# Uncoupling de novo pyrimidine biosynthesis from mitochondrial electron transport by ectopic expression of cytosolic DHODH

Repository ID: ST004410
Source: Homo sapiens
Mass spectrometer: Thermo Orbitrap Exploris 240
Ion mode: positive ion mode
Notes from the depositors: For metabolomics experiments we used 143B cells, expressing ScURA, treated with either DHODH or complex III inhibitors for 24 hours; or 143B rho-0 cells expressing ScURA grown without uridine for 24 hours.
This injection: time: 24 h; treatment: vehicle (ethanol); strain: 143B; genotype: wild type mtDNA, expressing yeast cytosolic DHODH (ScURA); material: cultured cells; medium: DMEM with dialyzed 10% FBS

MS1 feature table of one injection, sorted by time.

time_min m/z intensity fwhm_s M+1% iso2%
11.35 212.102 7.3e4 16 - -
11.37 521.023 3.6e5 12 11 -
11.37 191.077 1.8e5 12 - -
11.37 714.811 1.5e5 7 - -
11.37 157.074 6.6e4 74 - -
11.38 130.086 6.9e5 12 6 -
11.38 345.059 6.2e5 11 - -
11.38 499.041 4.2e5 13 11 -
11.38 358.201 2.8e5 7 15 -
11.38 367.041 2.3e5 12 - -
11.38 675.005 9.1e4 16 - -
11.38 718.971 6.8e4 13 - -
11.38 226.086 6.3e4 13 - -
11.38 564.987 6.2e4 13 - -
11.38 521.010 6.2e4 15 - -
11.40 198.953 1.1e6 5 - -
11.40 543.005 1.8e5 14 - -
11.40 361.024 8.6e4 12 - -
11.40 355.155 8.5e4 12 - -
11.40 389.023 8.4e4 12 - -
11.40 465.018 6.2e4 14 - -
11.41 84.081 3.3e5 16 - -
11.41 213.095 7.8e4 45 - -
11.41 102.091 7.2e4 22 - -
11.41 147.116 6.9e4 6 - -
11.43 212.099 2.2e5 6 17 -
11.43 323.076 1.6e5 10 - -
11.44 696.988 1.3e5 13 - -
11.46 275.913 7.6e4 68 - -
11.48 103.087 6.2e4 5 - -
11.49 212.104 6.2e4 10 - -
11.51 779.337 7.0e4 7 - -
11.55 779.519 9.2e4 15 - -
11.57 410.041 1.1e5 193 - -
11.59 128.954 1.5e5 4 - -
11.59 128.071 1.0e5 63 - -
11.62 212.098 1.6e5 8 - -
11.65 236.938 6.4e4 147 - -
11.68 175.113 8.9e4 14 - -
11.69 212.088 6.2e4 26 - -
11.74 252.163 3.7e5 12 27 -
11.74 127.098 7.4e4 18 - -
11.76 176.116 3.1e5 12 - -
11.76 175.124 1.6e5 13 - -
11.76 175.115 1.5e5 11 - -
11.76 158.092 1.2e5 13 - -
11.76 130.098 9.0e4 14 - -
11.76 842.035 8.0e4 7 - -
11.76 70.065 7.0e4 28 - -
11.76 527.047 6.7e4 13 - -
11.76 386.207 6.2e4 12 - -
11.77 175.123 1.6e5 12 - -
11.77 175.114 1.5e5 14 - -
11.77 373.065 1.3e5 14 - -
11.79 116.071 1.2e5 21 - -
11.79 395.047 6.7e4 13 - -
11.80 197.101 1.7e5 13 - -
11.80 112.087 8.1e4 31 - -
11.87 779.519 7.8e4 6 - -
11.87 212.089 7.3e4 34 - -
11.87 296.971 7.0e4 162 - -
11.87 779.702 6.5e4 19 - -
11.88 254.949 6.3e4 111 - -
11.98 212.099 1.5e5 7 - -
12.09 220.935 9.3e5 168 - -
12.20 212.089 6.8e4 23 - -
12.24 788.812 8.4e4 7 - -
12.26 213.095 7.5e4 25 - -
12.27 273.918 7.4e4 165 - -
12.29 212.089 6.8e4 19 - -
12.35 277.199 3.0e5 374 - -
12.49 574.827 9.0e4 159 - -
12.51 416.873 1.1e5 164 - -
12.52 113.107 8.4e4 270 - -
12.54 411.918 7.3e4 146 - -
12.56 352.941 1.1e5 12 - -
12.67 176.974 1.1e5 4 - -
12.67 212.098 9.8e4 4 - -
12.68 552.845 1.2e5 131 - -
12.70 566.846 1.6e5 145 - -
12.71 408.855 7.0e4 150 - -
12.76 255.945 2.5e5 162 - -
12.76 584.819 7.3e4 129 - -
12.79 222.029 8.6e4 130 - -
12.84 213.095 7.8e4 112 - -
12.84 212.088 7.2e4 29 - -
12.85 714.727 7.2e4 17 - -
12.88 239.967 1.5e5 167 13 -
12.92 128.954 1.4e5 6 - -
12.92 264.899 1.0e5 4 - -
12.95 354.940 1.3e5 145 - -
12.95 394.892 6.3e4 149 - -
13.02 137.071 3.0e5 6 - -
13.02 128.954 2.0e5 4 - -
13.02 139.123 1.9e5 169 - -
13.02 104.107 8.9e4 6 - -
13.06 212.098 1.6e5 8 - -
13.06 431.909 1.1e5 153 - -
13.06 352.941 9.1e4 8 - -
13.09 178.107 1.4e5 301 - -
13.09 353.939 1.3e5 142 - -
13.09 408.893 6.4e4 137 - -
13.13 704.863 3.2e5 119 - -
13.13 212.089 7.3e4 20 - -
13.15 726.847 3.2e5 123 - -
13.15 415.931 7.0e4 149 - -
13.18 212.089 8.1e4 18 - -
13.20 315.942 1.0e5 167 - -
13.21 393.920 9.6e4 121 - -
13.23 158.961 1.5e5 132 - -
13.26 176.975 1.2e5 7 - -
13.26 880.827 7.5e4 113 - -
13.26 212.103 6.6e4 10 - -
13.28 257.978 2.9e5 166 - -
13.28 397.993 1.1e5 107 - -
13.29 528.899 1.1e6 136 5 -
13.29 550.869 2.3e5 134 - -
13.29 388.182 6.6e4 138 - -
13.31 390.882 1.1e5 156 - -
13.32 374.906 1.7e5 141 - -
13.32 286.213 7.0e4 230 - -
13.32 390.891 6.8e4 144 - -
13.34 273.955 9.8e4 163 - -
13.35 552.857 1.2e5 107 - -
13.37 176.966 7.8e4 24 - -
13.38 212.088 7.8e4 31 - -
13.38 212.101 7.0e4 20 - -
13.40 742.810 6.5e4 115 - -
13.43 123.040 1.8e5 248 - -
13.45 212.090 8.3e4 15 - -
13.46 280.994 3.1e5 170 - -
13.46 588.827 1.1e5 139 - -
13.49 392.915 1.7e5 137 - -
13.51 212.098 1.9e5 11 - -
13.51 177.975 8.5e4 126 - -
13.56 299.258 7.7e4 209 - -
13.60 256.175 1.1e5 365 - -
13.62 572.850 1.5e5 145 - -
13.62 409.853 8.5e4 133 - -
13.63 178.975 9.6e4 140 - -
13.63 212.102 8.4e4 38 - -
13.65 376.893 7.5e4 121 - -
13.68 550.881 1.1e6 151 - -
13.70 193.998 9.8e5 159 - -
13.70 339.264 4.2e5 285 - -
13.71 412.864 1.1e5 145 - -
13.71 212.089 7.8e4 19 - -
13.71 176.967 7.7e4 12 - -
13.74 259.966 1.1e5 126 - -
13.74 375.921 6.8e4 123 - -
13.76 574.839 8.4e4 86 - -
13.78 214.927 7.7e4 153 - -
13.82 396.887 1.9e5 160 - -
13.82 340.268 1.0e5 192 - -
13.85 414.863 8.7e4 139 - -
13.87 212.089 9.1e4 20 - -
13.88 235.966 2.1e5 135 - -
13.90 352.940 8.3e4 12 - -
13.93 150.112 8.2e4 263 - -
13.93 610.810 7.6e4 114 - -
13.95 398.875 1.1e5 86 - -
13.95 279.960 6.3e4 145 - -
13.98 74.097 1.3e5 9 - -
13.98 257.948 8.4e4 46 - -
13.99 176.967 6.9e4 22 - -
14.01 115.123 1.2e5 182 - -
14.01 212.090 7.7e4 14 - -
14.04 748.829 2.3e5 126 - -
14.06 277.927 1.1e5 169 - -
14.07 302.976 1.2e5 163 - -
14.07 438.855 7.1e4 43 - -
14.09 420.857 9.6e4 31 - -
14.10 572.863 7.2e5 92 - -
14.10 412.873 8.0e4 145 - -
14.12 418.869 8.3e4 46 - -
14.12 434.855 6.4e4 10 - -
14.13 176.974 1.4e5 6 - -
14.13 594.832 8.1e4 93 - -
14.13 236.909 8.0e4 176 - -
14.15 594.845 4.9e5 16 - -
14.15 770.811 1.8e5 22 - -
14.15 434.846 6.5e4 35 - -
14.17 616.827 4.2e5 8 - -
14.17 792.793 1.5e5 9 - -
14.17 814.775 1.0e5 7 - -
14.17 300.908 6.7e4 8 - -
14.18 418.881 1.1e6 10 - -
14.18 440.863 8.9e5 8 - -
14.18 638.809 3.1e5 6 - -
14.18 340.894 8.4e4 8 - -
14.18 362.876 7.6e4 8 - -
14.18 478.810 7.4e4 9 - -
14.18 301.942 7.3e4 13 - -
14.18 480.843 6.7e4 8 - -
14.20 660.791 2.6e5 6 - -
14.20 766.755 9.6e4 5 - -
14.20 202.925 7.4e4 21 - -
14.21 462.845 7.4e5 7 - -
14.21 484.827 3.1e5 6 - -
14.21 546.827 2.4e5 6 - -
